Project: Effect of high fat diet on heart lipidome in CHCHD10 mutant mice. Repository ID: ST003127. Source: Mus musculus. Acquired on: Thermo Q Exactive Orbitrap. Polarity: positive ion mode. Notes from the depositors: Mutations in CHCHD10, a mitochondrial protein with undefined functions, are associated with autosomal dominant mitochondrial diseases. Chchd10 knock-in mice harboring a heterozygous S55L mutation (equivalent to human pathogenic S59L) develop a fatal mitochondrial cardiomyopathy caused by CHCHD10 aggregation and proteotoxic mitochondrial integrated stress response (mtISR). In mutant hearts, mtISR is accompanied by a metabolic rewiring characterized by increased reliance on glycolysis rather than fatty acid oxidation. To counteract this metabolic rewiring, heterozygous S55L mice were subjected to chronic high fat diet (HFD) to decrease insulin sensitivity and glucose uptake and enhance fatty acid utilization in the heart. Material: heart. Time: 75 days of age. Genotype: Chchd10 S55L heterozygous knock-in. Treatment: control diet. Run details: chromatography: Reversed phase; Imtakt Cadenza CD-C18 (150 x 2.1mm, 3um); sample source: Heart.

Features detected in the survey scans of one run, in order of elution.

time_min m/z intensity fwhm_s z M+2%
15.80 756.625 5.0e5 9 - -
15.80 896.559 3.7e5 6 1 -
15.80 820.607 3.2e5 5 - -
15.80 756.609 3.0e5 9 - -
15.80 662.947 2.6e5 19 1 -
15.82 797.528 4.7e6 10 1 -
15.82 776.522 1.1e6 16 - -
15.82 813.500 7.3e5 10 1 -
15.82 819.510 6.4e5 10 - -
15.82 722.567 3.6e5 7 - -
15.84 775.547 3.8e6 12 1 -
15.84 754.616 3.9e5 9 - -
15.84 987.688 3.0e5 7 - -
15.86 790.535 3.6e6 12 1 -
15.86 832.666 1.5e6 7 - -
15.86 832.501 1.4e6 9 1 -
15.86 832.518 1.2e6 7 1 -
15.86 939.542 1.1e6 10 1 -
15.86 767.534 9.5e5 15 - -
15.86 890.633 6.1e5 6 1 -
15.86 922.551 5.9e5 7 1 -
15.86 812.516 4.7e5 8 - -
15.88 870.538 3.7e6 10 1 -
15.88 766.571 2.1e6 10 1 -
15.88 574.555 2.6e5 8 - -
15.88 859.532 2.5e5 10 - -
15.88 482.404 2.4e5 5 - -
15.90 760.486 8.5e5 7 1 -
15.90 734.575 4.7e5 5 - -
15.92 738.505 4.8e6 13 1 -
15.92 913.525 2.0e6 8 1 -
15.92 850.604 3.8e5 5 - -
15.94 445.119 7.5e5 12 - -
15.96 961.672 1.2e6 8 - -
15.96 422.761 7.2e5 13 - -
15.96 841.557 5.6e5 7 - -
15.98 829.054 2.9e6 10 1 -
15.98 818.055 1.4e6 15 - -
15.98 826.039 1.0e6 3 - -
16.00 790.574 3.6e6 16 - -
16.00 808.657 2.7e6 15 - -
16.00 806.691 2.5e6 15 - -
16.00 896.532 1.6e6 10 1 -
16.04 817.561 2.0e6 8 1 -
16.04 589.519 8.2e5 12 - -
16.06 791.576 1.7e6 17 - -
16.06 462.145 1.1e6 14 - -
16.06 890.523 1.0e6 15 - -
16.07 569.541 1.9e6 12 - -
16.07 961.673 1.1e6 9 - -
16.07 825.539 1.1e6 10 - -
16.09 864.619 1.1e6 20 - -
16.11 768.550 6.5e5 8 - -
16.13 861.543 1.8e6 12 1 -
16.13 883.532 9.0e5 13 - -
16.13 780.517 7.7e5 7 - -
16.13 861.610 5.6e5 7 - -
16.13 842.063 5.4e5 8 - -
16.13 340.357 5.1e5 13 - -
16.15 601.519 3.8e6 14 1 15
16.15 816.589 9.9e5 14 - -
16.15 746.559 5.4e5 7 - -
16.17 878.574 3.2e6 13 1 -
16.17 480.549 9.2e5 13 1 -
16.17 815.537 6.6e5 15 - -
16.17 850.607 5.5e5 12 - -
16.19 933.544 4.3e6 12 1 -
16.19 870.537 2.7e6 14 - -
16.19 716.559 1.1e6 12 1 -
16.19 776.581 1.0e6 10 - -
16.19 925.270 3.7e5 6 - -
16.21 762.503 5.1e6 10 1 -
16.21 599.503 7.4e5 10 - -
16.21 802.595 6.3e5 13 - -
16.21 872.538 5.4e5 12 1 -
16.21 777.534 4.3e5 10 - -
16.23 914.531 7.1e5 8 1 27
16.23 767.534 3.7e5 6 - -
16.23 821.527 3.7e5 9 - -
16.23 909.618 3.7e5 7 - -
16.23 926.520 3.3e5 7 - -
16.23 575.502 2.8e5 14 - -
16.25 935.555 1.1e6 10 - -
16.25 786.502 9.5e5 12 1 -
16.25 810.479 9.2e5 7 1 -
16.25 778.478 8.8e5 9 1 -
16.25 882.596 8.7e5 13 1 -
16.25 955.525 6.1e5 8 - -
16.25 784.486 5.9e5 7 1 -
16.25 696.494 5.0e5 10 - -
16.25 625.517 2.9e5 10 - -
16.25 777.582 2.7e5 7 - -
16.25 445.367 2.7e5 8 - -
16.27 794.509 4.6e6 9 1 16
16.27 904.589 4.6e6 14 1 17
16.27 627.534 3.8e6 15 1 10
16.27 887.562 2.0e6 16 1 26
16.27 909.546 2.0e6 10 1 -
16.27 939.542 6.2e5 10 1 -
16.27 736.487 5.5e5 10 1 -
16.27 816.486 4.0e5 7 1 -
16.27 553.389 3.7e5 8 - -
16.27 779.540 3.1e5 9 - -
16.29 714.506 3.7e6 14 1 13
16.29 778.573 2.5e6 12 1 -
16.29 884.612 1.8e6 13 1 19
16.29 820.523 6.2e5 12 - -
16.29 842.558 4.1e5 9 - -
16.29 925.518 3.9e5 8 - -
16.29 726.507 3.9e5 5 - -
16.29 729.592 2.4e5 6 - -
16.31 481.472 2.6e5 8 - -
16.33 728.518 5.0e6 8 1 -
16.33 792.589 4.2e6 14 1 -
16.33 744.495 1.3e6 9 1 -
16.33 787.602 3.3e5 9 - -
16.34 743.531 1.3e6 20 - -
16.34 810.530 8.4e5 7 1 -
16.36 726.058 1.1e6 5 - -
16.36 722.547 7.2e5 5 2 -
16.36 912.638 5.2e5 7 - -
16.36 862.622 4.3e5 14 - -
16.36 727.037 3.2e5 5 - -
16.38 795.570 2.2e6 20 - -
16.38 522.597 1.9e6 13 1 -
16.38 1076.840 7.1e5 6 2 -
16.38 787.526 6.7e5 9 - -
16.38 805.592 4.2e5 13 - -
16.40 753.525 5.1e5 9 - -
16.40 819.608 5.1e5 8 - -
16.40 1154.313 2.6e5 5 - -
16.42 880.507 1.2e6 8 1 -
16.42 704.477 5.6e5 9 - -
16.44 796.583 4.5e6 14 1 19
16.44 772.577 9.1e5 15 - -
16.44 789.030 6.3e5 7 2 -
16.44 722.511 6.1e5 8 - -
16.44 276.933 2.6e5 9 - -
16.46 794.567 4.1e6 20 - -
16.46 874.494 2.5e6 9 1 21
16.46 862.557 2.2e6 13 - -
16.46 752.521 1.3e6 10 - -
16.46 804.589 7.5e5 13 - -
16.46 770.509 5.1e5 13 - -
16.46 721.585 4.7e5 8 - -
16.48 752.557 1.3e6 8 1 -
16.48 937.662 1.2e6 8 - -
16.48 812.542 9.8e5 12 1 -
16.50 767.575 2.3e6 11 - -
16.50 388.342 9.4e5 7 - -
16.50 685.565 7.4e5 9 - -
16.52 760.626 2.6e6 10 1 -
16.54 754.533 3.2e6 10 1 -
16.54 746.511 2.6e6 9 - -
16.54 740.557 1.9e6 10 - -
16.54 775.543 1.0e6 10 - -
16.54 652.510 8.0e5 11 - -
16.56 766.573 4.9e6 10 - -
16.56 820.522 3.6e6 9 1 -
16.56 837.608 2.5e6 24 - -
16.56 690.506 1.2e6 6 - -
16.58 855.575 2.6e6 15 - -
16.59 850.558 2.1e6 14 - -
16.59 747.514 1.5e6 5 - -
16.65 782.707 2.4e6 11 - -
16.65 342.308 6.0e5 9 - -
16.67 851.559 1.6e6 7 - -
16.69 925.515 2.4e6 15 - -
16.69 583.323 2.1e6 10 - -
16.71 988.682 2.9e6 10 1 -
16.71 863.562 2.7e6 18 - -
16.71 645.544 2.7e6 11 1 -
16.71 809.523 2.5e6 9 - -
16.71 787.582 2.0e6 17 - -
16.71 757.556 1.3e6 5 - -
16.73 341.304 3.4e6 13 - -
16.73 768.588 1.5e6 11 - -
16.75 734.509 2.8e6 8 1 -
16.75 531.407 1.8e6 16 - -
16.75 603.292 1.4e6 10 - -
16.75 361.273 1.2e6 9 - -
16.75 974.668 1.1e6 7 - -
16.75 866.640 1.1e6 7 - -
16.77 926.519 1.2e6 13 - -
16.79 913.578 3.8e6 7 1 -
16.79 388.341 8.6e5 10 - -
16.80 655.555 8.5e5 7 - -
16.80 532.411 7.7e5 11 - -
16.82 830.566 3.2e6 22 1 -
16.82 884.615 1.9e6 10 1 -
16.82 865.640 1.7e6 7 - -
16.82 802.474 1.1e6 6 - -
16.84 860.614 4.0e6 9 1 -
16.84 728.521 1.6e6 9 - -
16.86 828.492 1.9e6 6 - -
16.88 754.575 1.0e6 5 - -
16.90 736.587 1.1e6 6 - -
16.92 796.524 4.1e6 18 1 -
16.92 794.549 2.2e6 10 - -
16.92 762.527 1.7e6 16 - -
